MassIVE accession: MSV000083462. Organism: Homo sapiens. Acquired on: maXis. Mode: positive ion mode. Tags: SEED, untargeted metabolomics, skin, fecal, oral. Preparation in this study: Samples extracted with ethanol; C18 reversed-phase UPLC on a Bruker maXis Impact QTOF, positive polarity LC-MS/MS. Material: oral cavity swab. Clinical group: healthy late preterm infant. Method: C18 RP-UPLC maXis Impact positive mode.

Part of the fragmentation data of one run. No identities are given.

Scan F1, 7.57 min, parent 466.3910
71.0875 12
83.0883 3
85.1034 18
87.0466 5
89.0619 100
90.0660 3
97.1041 3
99.1179 3
107.0756 3
111.1186 3
113.1339 3
133.0885 76
134.0926 5
177.1159 25
178.1195 3
183.2149 6
195.1266 6
239.1519 5
249.0451 3
252.1736 5
283.1817 14
296.2020 3
333.1879 3
345.2388 4
387.2210 5
389.2681 4
431.2534 10
432.2488 3

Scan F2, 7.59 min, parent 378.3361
71.0878 18
85.1027 36
89.0619 100
105.0327 4
105.0714 4
107.0704 6
109.1023 5
133.0887 62
134.0925 6
151.0990 18
152.1019 5
177.1142 10
178.9989 4
195.1256 43

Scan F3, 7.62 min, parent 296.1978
100.9920 7
119.0040 10
126.0478 7
137.0161 6
139.0537 20
145.0203 15
148.0572 5
161.0139 5
161.0681 46
163.0308 40
181.0420 36
183.0815 48
189.0467 22
205.0434 6
205.0941 33
206.0959 5
207.0568 86
208.0611 5
215.0279 5
225.0700 15
233.0738 43
251.0846 85
252.0880 7
274.1871 15
275.1910 11
277.1011 50
278.1048 8
296.1980 100

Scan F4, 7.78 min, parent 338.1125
98.9779 100
116.9866 40
134.9965 29
145.1054 20
147.1197 17
158.9993 61
159.1159 29
163.1508 16
177.0113 46
178.0122 23
338.1133 87

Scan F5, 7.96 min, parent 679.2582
337.1086 46
338.1129 9
365.1404 100
366.1441 23
367.1489 3
677.4882 39

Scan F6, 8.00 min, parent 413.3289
133.1059 3
147.1183 4
157.0996 4
159.1192 3
187.1503 4
215.0267 2
229.1653 3
410.4797 5
411.3166 5
411.3673 20
413.3289 100

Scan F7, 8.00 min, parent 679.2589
337.1089 48
338.1125 11
365.1408 100
366.1440 24
367.1434 3
677.4905 31

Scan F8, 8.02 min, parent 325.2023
105.0485 12
107.0867 15
184.2093 10
186.2244 100
215.0257 11
325.2035 71

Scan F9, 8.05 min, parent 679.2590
337.1087 53
338.1116 10
339.1142 2
365.1403 100
366.1439 21
367.1443 3
677.4875 53

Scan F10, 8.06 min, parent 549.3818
115.0770 1
161.1394 1
233.0795 3
235.1319 1
337.0392 1
337.1086 24
338.1117 3
546.4127 13
546.5081 1
547.3664 9
547.4117 2
549.3814 100

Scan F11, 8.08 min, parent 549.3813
87.0457 1
115.0771 1
233.0806 4
243.1204 1
337.1093 28
338.1104 6
339.1150 2
381.1850 1
545.4063 3
546.4120 54
547.3736 10
547.4137 19
549.3831 100

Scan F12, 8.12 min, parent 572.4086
89.0619 6
117.0917 20
133.0860 8
175.1350 17
233.0804 5
233.1778 8
243.0485 5
255.1628 8
261.1125 56
313.2045 7
337.1090 100
338.1133 5
365.1388 26
366.1460 6
371.2456 5
389.2476 6
447.3008 8
505.3496 10
563.3875 6
569.3303 6
569.4061 13
570.3607 5
570.3989 7

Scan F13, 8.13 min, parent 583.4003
117.0937 2
133.0882 2
163.0780 1
233.1812 1
267.1569 4
268.1642 2
270.3181 2
313.2027 1
331.2159 1
337.1066 3
363.1470 2
447.2940 3
545.3853 1
563.3889 2
580.3904 4
580.8980 2
581.2927 2
581.3882 4
583.4008 100

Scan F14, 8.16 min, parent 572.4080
99.0804 10
117.0919 44
118.0953 6
133.0872 6
175.1341 30
177.1132 8
233.1754 9
255.1585 8
261.1130 51
313.1970 14
331.2162 13
337.1080 100
338.1115 21
365.1420 31
366.1381 7
371.2450 9
389.2558 17
390.2587 6
447.3023 19
448.3045 7
505.3405 17
506.3341 5
563.3860 12
569.3350 5
569.4066 18
570.4013 10

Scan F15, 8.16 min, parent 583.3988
117.0941 2
149.0614 1
175.1345 2
177.1286 1
233.1764 1
255.1595 1
267.1590 3
313.2026 1
389.2610 2
447.2997 1
463.2601 1
505.3325 1
563.3810 2
580.3896 4
580.8905 3
581.3837 2
583.3998 100

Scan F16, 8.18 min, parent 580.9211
109.1013 27
115.0768 28
117.0919 70
151.1149 28
175.1352 69
267.1585 60
313.2085 52
337.1100 100
338.1128 27
389.2467 59
447.2964 47
487.3332 36
505.3472 39
563.3878 54
578.3913 35

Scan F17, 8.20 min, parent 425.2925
95.0913 2
121.1036 2
133.1031 2
151.1507 2
152.9967 4
162.9805 3
179.0066 2
180.9913 9
425.2917 100

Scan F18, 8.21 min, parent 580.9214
117.0931 12
152.9960 6
162.9799 12
175.1301 5
180.9918 47
199.0042 10
219.0052 14
235.0019 47
237.0594 7
244.9870 29
262.9972 100
263.9996 8
265.0066 5
267.1580 15
281.0099 9
319.0606 18
337.0687 6
337.1071 20
338.1100 5
375.1215 8
393.1355 7
447.2942 5
449.1995 10
505.3489 6
523.2607 6
578.3728 5
579.3597 9
579.4059 6

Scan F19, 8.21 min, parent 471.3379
175.0107 4
212.9543 5
251.0500 48
261.1100 6
307.1128 49
363.1749 51
364.1763 5
468.5425 6
469.3372 8
471.3344 100

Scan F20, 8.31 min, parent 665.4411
233.0791 4
283.2624 4
325.2004 13
337.1082 12
365.1405 24
366.1434 5
367.1162 18
383.2855 4
445.3188 32
446.3198 4
525.2838 19
526.2877 5
662.4341 6
663.3959 35
663.4693 15
663.8900 29
665.4419 100

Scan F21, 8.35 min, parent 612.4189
99.0083 1
117.0919 3
133.0892 1
149.0634 1
169.0268 2
175.1343 2
179.0728 1
269.1390 2
283.2594 2
315.0992 5
317.1729 2
323.0907 1
353.0662 1
358.2645 1
401.2915 1
429.2789 1
447.2928 1
543.2285 2
608.8799 6
609.3350 3
609.3879 6
609.9130 3
610.4387 1
612.4211 100

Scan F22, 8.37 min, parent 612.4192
117.0923 3
133.0867 1
179.0718 2
180.9939 2
233.1766 1
267.1625 1
269.1401 3
283.2664 4
284.2676 1
313.2031 1
315.0952 2
317.1764 2
331.2076 1
337.1083 1
365.1376 1
389.1810 1
389.2511 3
417.2405 1
447.2933 1
505.3336 2
608.8730 4
609.3713 6
609.4083 6
609.8454 1
609.8957 2
610.3384 2
610.3820 2
612.4189 100

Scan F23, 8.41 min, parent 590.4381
87.0453 10
99.0806 9
108.0882 5
115.0782 6
117.0941 12
133.0911 3
137.1093 5
157.1217 9
166.1297 3
175.1351 10
180.9919 3
209.0595 6
233.1761 4
265.1221 4
337.1040 6
411.3662 3
586.8656 5
587.2882 3
587.4180 100
587.8718 6
588.4211 57
590.4449 4

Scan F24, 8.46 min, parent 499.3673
124.9997 5
497.2814 4
497.3668 24
499.3678 100

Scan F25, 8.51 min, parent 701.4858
71.0886 2
85.1005 2
125.0041 3
149.0650 2
169.0248 2
184.0747 22
365.1369 9
409.2747 2
687.4839 6
688.5178 2
698.8613 2
699.3366 3
699.3831 3
699.4781 6
701.4846 100

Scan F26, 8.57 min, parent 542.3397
85.1029 9
89.0624 6
125.0037 7
133.0875 8
169.0297 6
279.0656 7
287.1472 5
309.2821 6
323.0864 16
337.1107 18
339.2554 7
357.2679 6
358.2612 6
367.1147 16
401.2893 16
402.3017 6
411.1433 13
427.3058 5
445.3182 18
446.3184 6
455.1692 11
471.3317 5
489.3388 20
499.1942 19
533.3737 12
539.3680 15
540.3972 8
542.3366 100

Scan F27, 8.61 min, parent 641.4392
99.0826 1
117.0916 3
125.0019 1
139.1127 1
157.1052 1
175.1340 1
186.1260 2
233.1781 1
297.2826 1
313.1986 1
325.2009 8
326.2092 1
327.1960 1
337.1072 5
338.1106 1
371.2408 1
389.2536 2
447.2953 3
448.3004 1
505.3369 2
545.3597 1
563.3750 1
621.4221 2
622.4363 1
638.4117 1
639.3832 1
639.4305 1
641.4396 100

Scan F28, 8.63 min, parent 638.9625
81.0339 21
87.0434 12
99.0820 20
115.0775 17
117.0924 36
125.0020 11
157.1066 20
157.1217 23
175.1323 26
233.1762 24
255.1591 15
291.2200 13
313.2046 12
325.2007 100
326.2094 16
331.2080 26
337.1085 89
338.1100 12
371.2429 24
389.2576 31
447.2946 46
505.3345 28
563.3751 14
564.3778 15
621.4291 16
635.4281 52
636.4360 32
637.3966 40

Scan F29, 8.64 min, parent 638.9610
99.0809 8
117.0918 51
133.0874 13
139.1138 11
157.1029 14
157.1233 24
175.1347 44
186.1267 15
233.1759 25
255.1537 11
325.2013 100
326.2047 10
327.2057 11
331.2087 13
337.1075 76
338.1146 10
389.2569 33
390.2650 13
401.2881 10
447.2982 26
505.3389 28
563.3840 30
564.3904 9
621.4175 17
635.4288 31
635.4902 9
636.4376 30
637.4240 37

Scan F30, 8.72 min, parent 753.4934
85.1031 1
133.0875 1
184.0751 10
279.0682 2
323.0857 8
337.1032 2
339.2551 4
357.2612 3
367.1147 5
383.2775 1
401.2892 11
402.2954 1
437.2301 1
445.2362 1
445.3163 7
463.2425 2
481.2573 1
489.3423 2
507.2733 2
750.5121 1
751.5158 3
751.9244 1
751.9624 1
753.4942 100

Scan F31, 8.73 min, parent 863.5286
85.1014 1
125.0013 1
133.0852 1
141.1639 2
169.0272 1
177.1122 1
184.0746 1
213.0566 1
229.2184 1
273.2444 1
337.1009 1
415.2560 1
521.3568 1
549.3849 1
551.3232 1
859.5759 1
860.6031 1
861.5945 2
863.5278 100

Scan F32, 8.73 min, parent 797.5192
146.9858 1
175.1316 1
184.0743 9
279.0601 1
323.0855 5
337.1099 2
339.2523 1
357.2687 2
367.1145 6
383.2786 2
401.2898 6
402.2953 1
411.1440 2
445.3135 3
446.3181 2
463.2473 1
481.2549 1
489.3433 3
507.2793 2
525.2948 1
551.2980 1
777.5507 1
780.5627 1
781.5472 1
794.4571 1
795.4953 2
795.5701 3
797.5194 100

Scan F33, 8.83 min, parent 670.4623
99.0821 1
115.0768 1
117.0927 4
157.1053 1
157.1235 1
175.1341 2
186.1259 1
313.2030 2
325.2040 1
331.2116 1
337.1091 1
365.1351 2
371.2424 1
389.2542 2
407.2078 2
447.2932 2
505.3380 2
563.3790 2
564.3799 1
617.3137 1
621.4195 2
666.4489 1
667.3766 1
667.4520 2
667.5148 2
668.4753 1
668.5170 1
670.4620 100

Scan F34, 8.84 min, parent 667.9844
81.0331 4
99.0799 6
117.0924 15
157.1073 5
157.1234 5
175.1352 14
186.1269 8
233.1799 6
279.0627 5
313.2028 6
313.2389 8
323.0925 4
325.2011 5
331.2160 6
357.2651 13
358.2666 5
365.1381 13
389.2561 11
393.2057 6
401.2947 8
437.2310 7
447.2964 14
448.3024 5
505.3379 10
563.3779 9
621.4257 8
665.4409 100
666.4476 51

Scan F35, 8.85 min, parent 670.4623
81.0323 1
117.0917 4
157.1047 1
175.1364 2
186.1247 1
233.1787 1
255.1560 1
278.9969 1
313.2036 1
325.2006 2
331.2120 1
337.1067 1
365.1433 2
389.2532 2
390.2549 1
407.2067 6
447.2990 3
505.3382 2
506.3468 1
563.3836 2
564.3824 1
617.3064 1
621.4285 2
622.4256 1
667.4499 2
667.5113 2
668.5253 1
670.4625 100

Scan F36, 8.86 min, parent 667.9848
115.0754 5
117.0923 14
157.1054 4
157.1246 6
175.1343 12
186.1241 6
279.0612 9
295.2277 4
313.2024 6
313.2376 7
323.0879 6
325.2018 8
331.2115 5
337.1082 7
357.2636 28
365.1358 9
389.2563 12
393.2064 6
401.2899 7
402.2920 4
407.2097 5
437.2294 4
447.2940 11
505.3376 9
563.3802 8
621.4216 8
665.4428 100
666.4440 49

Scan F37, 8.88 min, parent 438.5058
437.3432 13
438.3458 5
438.3901 2
438.5063 100

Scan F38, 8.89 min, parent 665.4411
115.0770 5
117.0917 8
133.0866 4
136.0640 3
146.9850 3
157.1023 2
279.0616 7
313.2017 3
313.2413 7
323.0857 2
325.1978 5
337.1085 3
357.2637 11
358.2679 4
365.1409 9
375.1919 2
387.2403 3
389.2545 3
393.2023 4
401.2900 5
419.2244 3
437.2299 5
447.2950 3
505.3407 5
621.4174 5
663.4019 3
663.4584 11
665.4407 100

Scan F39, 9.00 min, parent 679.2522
117.0909 4
337.1053 46
338.1090 10
365.1363 100
366.1391 20
367.1434 3

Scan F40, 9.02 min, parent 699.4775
117.0913 4
157.1053 1
157.1212 1
175.1320 3
177.1154 1
184.0738 3
186.1239 2
215.1463 1
233.1740 2
255.1571 1
313.2011 1
331.2107 1
337.1052 1
371.2408 1
389.2519 4
390.2561 1
429.2839 1
447.2911 3
503.3205 1
505.3330 2
563.3771 3
564.3794 1
565.3656 1
621.4171 2
679.4625 1
680.4656 1
697.4748 1
699.4783 100

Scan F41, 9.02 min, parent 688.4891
81.0319 14
99.0800 40
108.0839 15
115.0734 15
117.0913 96
157.1048 38
175.1325 100
186.1254 19
233.1732 56
234.1789 14
313.2001 32
331.2083 37
371.2409 16
389.2504 74
429.2875 19
447.2913 81
448.3011 18
505.3340 75
506.3390 18
561.3682 19
563.3774 66
564.3808 20
621.4194 48
622.4219 16
679.4591 38
685.4807 16
686.4554 29
686.9529 35

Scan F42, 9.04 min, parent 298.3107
85.1008 2
298.3112 100

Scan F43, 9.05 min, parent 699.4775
81.0311 1
99.0808 1
115.0769 1
117.0912 4
157.1038 2
175.1333 3
184.0742 3
186.1228 2
233.1743 1
291.2174 1
313.1985 2
331.2104 1
337.1037 1
371.2403 1
389.2507 4
447.2922 3
448.3034 1
503.3282 1
505.3346 3
506.3399 1
563.3768 2
564.3776 1
621.4170 2
622.4241 1
679.4635 2
680.4685 1
697.4730 1
699.4780 100

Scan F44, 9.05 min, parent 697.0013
81.0318 17
99.0810 14
108.0865 17
115.0754 15
117.0915 94
157.1049 29
157.1219 28
175.1336 100
186.1240 40
233.1757 54
291.2165 20
313.1997 31
331.2114 38
337.0975 14
371.2394 19
389.2518 63
447.2925 65
448.2987 15
505.3353 59
506.3416 27
563.3776 63
621.4165 54
622.4284 19
679.4639 40
680.4642 21
693.4592 46
694.4601 24
695.4628 29

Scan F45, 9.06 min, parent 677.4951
87.0443 3
99.0810 3
108.0859 5
115.0755 4
117.0915 7
137.1055 2
157.1217 4
175.1334 5
233.1738 2
337.1047 48
338.1077 9
365.1361 100
366.1393 19

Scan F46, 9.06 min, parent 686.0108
87.0434 22
99.0816 21
108.0863 12
115.0752 42
117.0911 100
118.0954 12
157.1039 33
157.1206 30
175.1333 93
186.1244 12
233.1732 32
255.1566 18
313.2005 37
331.2094 34
371.2373 13
389.2516 70
447.2939 78
503.3151 13
505.3318 59
506.3333 14
545.3679 13
563.3761 61
621.4147 40
622.4235 13
677.4411 16
679.4566 38
680.4716 13
683.4861 12

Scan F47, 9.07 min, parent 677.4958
87.0451 3
99.0805 3
108.0872 4
115.0764 3
117.0912 7
137.1069 2
157.1218 3
175.1350 3
337.1053 47
338.1095 8
365.1364 100
366.1393 18

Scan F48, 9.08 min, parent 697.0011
99.0827 34
115.0753 73
117.0903 100
157.1042 43
175.1332 69
186.1253 42
215.1457 23
233.1742 45
311.1807 17
313.1992 33
331.2088 30
337.1053 26
371.2383 22
387.2349 22
389.2519 69
390.2547 21
445.2711 16
447.2952 48
448.2941 26
503.3102 18
505.3323 92
506.3434 26
563.3804 51
564.3793 23
621.4170 59
679.4586 45
693.4611 33
695.4766 18

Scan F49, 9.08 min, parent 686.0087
87.0443 19
99.0812 32
108.0868 23
115.0754 82
117.0908 100
157.1047 31
157.1214 36
175.1336 77
233.1740 40
291.2158 15
313.2024 24
331.2072 31
371.2350 17
387.2342 31
389.2504 67
390.2548 16
445.2755 28
447.2938 58
448.2977 22
503.3211 19
505.3321 54
561.3583 15
563.3766 42
564.3804 19
621.4175 47
622.4165 15
679.4579 38
680.4650 18

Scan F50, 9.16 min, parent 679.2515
337.1055 50
338.1082 10
365.1365 100
366.1398 19
367.1401 3
677.4480 2

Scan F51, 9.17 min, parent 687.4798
97.0667 3
115.0758 34
117.0909 8
157.1228 4
175.1350 4
185.1161 7
231.1609 4
311.1796 6
329.1955 5
369.2245 4
387.2348 7
445.2702 7
503.3230 5
505.3359 3
561.3616 7
661.4508 4
683.1178 4
684.3651 5
684.4531 100
684.9573 79
685.3188 25
685.3946 7
685.4559 48
685.8163 24
685.9590 13
